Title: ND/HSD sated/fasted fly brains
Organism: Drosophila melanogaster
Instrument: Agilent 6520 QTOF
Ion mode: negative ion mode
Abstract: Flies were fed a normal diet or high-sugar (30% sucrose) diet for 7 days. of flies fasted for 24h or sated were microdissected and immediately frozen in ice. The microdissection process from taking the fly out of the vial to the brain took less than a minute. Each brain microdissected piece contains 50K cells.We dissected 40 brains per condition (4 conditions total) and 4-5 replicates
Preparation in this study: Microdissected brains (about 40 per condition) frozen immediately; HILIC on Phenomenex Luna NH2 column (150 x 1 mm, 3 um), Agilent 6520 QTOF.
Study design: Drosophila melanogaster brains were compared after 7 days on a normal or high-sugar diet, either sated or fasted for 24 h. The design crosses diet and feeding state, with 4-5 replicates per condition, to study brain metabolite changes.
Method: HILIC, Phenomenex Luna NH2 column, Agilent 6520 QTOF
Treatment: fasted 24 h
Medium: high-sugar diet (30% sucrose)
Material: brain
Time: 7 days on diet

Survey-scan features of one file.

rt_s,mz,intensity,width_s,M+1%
130,60.018,7.3e2,6,-
130,858.587,7.2e2,19,-
130,614.537,7.0e2,17,-
130,615.540,7.0e2,29,-
130,414.293,6.7e2,28,-
131,421.155,2.0e3,44,30
131,544.453,1.7e3,31,-
131,227.201,1.6e3,19,-
131,585.510,1.4e3,26,47
131,225.023,1.2e3,17,-
131,308.222,1.2e3,41,-
131,302.284,1.0e3,19,-
131,299.036,8.9e2,17,-
132,411.266,9.6e2,8,-
132,355.169,9.1e2,41,-
132,567.545,9.0e2,11,-
132,374.284,8.9e2,15,-
132,715.514,8.9e2,6,-
132,609.552,8.7e2,20,-
132,211.047,7.6e2,20,-
132,833.587,7.1e2,17,-
132,378.224,6.7e2,9,-
133,298.258,1.9e3,18,-
133,293.231,1.9e3,13,-
133,314.269,1.6e3,44,-
133,543.465,1.2e3,42,-
133,310.308,1.1e3,16,-
133,350.235,1.0e3,21,-
133,577.563,9.5e2,24,-
133,374.290,9.3e2,23,-
133,379.220,9.1e2,26,-
133,350.303,9.0e2,24,-
133,158.126,8.7e2,31,-
133,562.508,6.9e2,14,-
134,193.051,8.9e2,10,-
134,423.154,8.3e2,14,-
134,881.018,6.7e2,7,-
135,377.221,1.8e3,33,-
135,575.487,1.3e3,10,-
135,269.033,7.8e2,27,-
135,166.045,7.0e2,8,-
136,385.179,1.5e3,37,-
136,613.541,1.4e3,31,-
137,330.219,1.3e3,9,-
138,378.216,6.6e2,18,-
139,585.517,1.2e3,7,-
139,411.272,7.9e2,7,-
142,386.251,7.0e2,7,-
143,123.011,1.7e3,28,-
143,354.852,7.1e2,30,-
144,212.074,1.2e3,10,-
145,348.227,1.8e3,28,-
145,330.223,1.6e3,10,-
145,377.217,1.4e3,8,-
145,363.223,1.0e3,8,-
145,208.070,9.7e2,12,-
145,247.045,9.3e2,18,-
145,324.223,7.9e2,13,-
145,177.066,7.0e2,8,-
145,375.208,6.5e2,11,-
145,380.220,6.4e2,16,-
146,168.963,1.5e3,25,-
146,350.241,1.2e3,23,-
146,364.224,1.2e3,12,-
146,362.208,7.4e2,38,-
146,349.230,7.4e2,14,-
146,346.216,7.3e2,18,-
146,310.304,6.7e2,5,-
147,940.002,1.3e3,14,-
147,794.010,1.2e3,5,-
147,227.200,1.2e3,20,-
147,807.990,1.1e3,24,-
147,1008.036,9.9e2,16,-
147,1017.984,8.1e2,15,-
147,896.019,7.6e2,14,-
147,315.266,7.1e2,8,-
147,334.235,6.4e2,19,-
148,332.233,1.7e3,31,-
148,328.254,9.1e2,10,-
149,174.955,2.0e3,18,-
149,115.076,1.4e3,24,-
149,240.059,7.8e2,10,-
149,337.213,7.7e2,12,-
149,388.817,6.7e2,33,-
150,336.895,1.1e3,14,-
150,409.308,9.9e2,6,35
150,545.452,6.6e2,14,-
151,336.899,1.2e3,10,-
151,985.002,9.4e2,25,-
151,256.235,7.1e2,19,-
152,156.947,1.5e3,38,-
152,112.985,1.0e3,17,-
152,161.028,1.0e3,12,-
152,185.154,7.3e2,19,-
152,253.032,6.6e2,12,-
153,258.920,1.3e3,12,-
153,328.248,1.0e3,15,-
153,827.987,9.1e2,20,-
153,352.855,7.7e2,27,-
153,270.879,7.7e2,22,-
153,310.900,6.4e2,8,-
154,727.992,2.0e3,19,-
154,171.138,1.9e3,33,-
154,212.075,1.7e3,23,-
154,1010.027,1.5e3,16,-
154,855.979,1.4e3,17,-
154,962.999,1.2e3,15,-
154,866.007,1.1e3,16,-
154,129.091,1.1e3,21,-
154,867.001,1.0e3,17,-
154,706.993,8.8e2,43,-
154,388.267,7.6e2,12,-
155,994.027,1.3e3,17,-
155,121.030,1.3e3,15,-
155,236.178,1.2e3,9,-
155,179.081,7.1e2,10,-
156,795.546,2.0e3,8,63
156,671.464,1.7e3,4,40
156,697.477,1.5e3,8,51
156,768.536,1.3e3,6,35
156,812.543,1.3e3,11,46
156,673.478,1.1e3,7,57
156,496.343,1.1e3,6,-
156,725.518,7.0e2,14,-
157,804.573,1.5e3,6,-
157,830.601,1.2e3,6,-
157,756.558,1.2e3,6,57
157,317.216,1.1e3,7,-
157,828.567,1.1e3,8,52
157,183.151,1.1e3,7,-
157,802.562,1.1e3,5,79
157,826.541,9.4e2,13,-
157,331.232,8.1e2,10,-
157,806.574,8.1e2,5,-
157,721.483,7.4e2,9,-
157,724.503,7.2e2,8,-
158,764.529,1.8e3,9,43
158,230.093,1.2e3,16,-
158,151.040,1.2e3,12,-
158,717.530,1.1e3,17,-
158,998.015,1.1e3,18,-
158,217.099,1.1e3,8,-
158,605.997,1.0e3,25,-
158,695.461,9.6e2,7,-
158,881.022,7.2e2,13,-
158,786.534,7.0e2,9,-
159,435.248,1.9e3,7,-
159,762.528,1.0e3,7,49
159,618.339,6.6e2,4,-
160,576.327,1.9e3,6,-
160,407.220,1.7e3,7,-
160,409.233,1.6e3,7,-
160,504.309,1.6e3,6,-
160,616.324,1.3e3,6,-
160,480.306,1.3e3,6,-
160,478.291,1.2e3,6,-
160,588.295,1.2e3,7,-
160,590.312,1.2e3,6,-
160,506.323,9.7e2,5,-
160,852.540,8.4e2,10,-
160,459.251,7.3e2,6,-
161,526.314,1.6e3,5,-
161,530.295,9.9e2,7,-
163,346.177,1.1e3,5,-
163,227.200,8.3e2,9,-
163,352.852,6.5e2,10,-
164,336.898,1.0e3,7,-
164,386.813,6.9e2,5,-
165,258.920,1.0e3,11,-
165,194.080,9.4e2,9,-
165,564.545,8.8e2,6,-
165,247.048,8.8e2,5,-
165,736.485,7.6e2,5,-
166,282.274,1.7e3,10,-
166,186.971,8.4e2,8,-
166,292.888,6.7e2,6,-
166,784.496,6.7e2,9,-
170,466.328,7.2e2,5,-
170,247.056,6.9e2,5,-
170,766.537,6.8e2,8,-
171,752.551,1.0e3,6,-
171,800.491,7.6e2,18,56
171,860.502,7.2e2,9,-
172,676.526,1.5e3,8,51
173,674.508,1.7e3,8,46
173,826.519,1.1e3,9,43
174,684.460,1.6e3,7,-
174,798.504,1.4e3,11,41
174,253.216,1.3e3,8,-
174,797.513,1.1e3,7,-
174,824.513,8.5e2,7,-
174,822.497,6.7e2,15,-
175,193.058,7.0e2,5,-
179,727.996,9.0e2,16,-
179,624.561,7.1e2,6,-
180,651.603,8.3e2,8,55
181,336.324,7.7e2,16,-
183,278.249,1.2e3,17,-
183,292.889,9.0e2,44,-
184,210.913,1.4e3,36,-
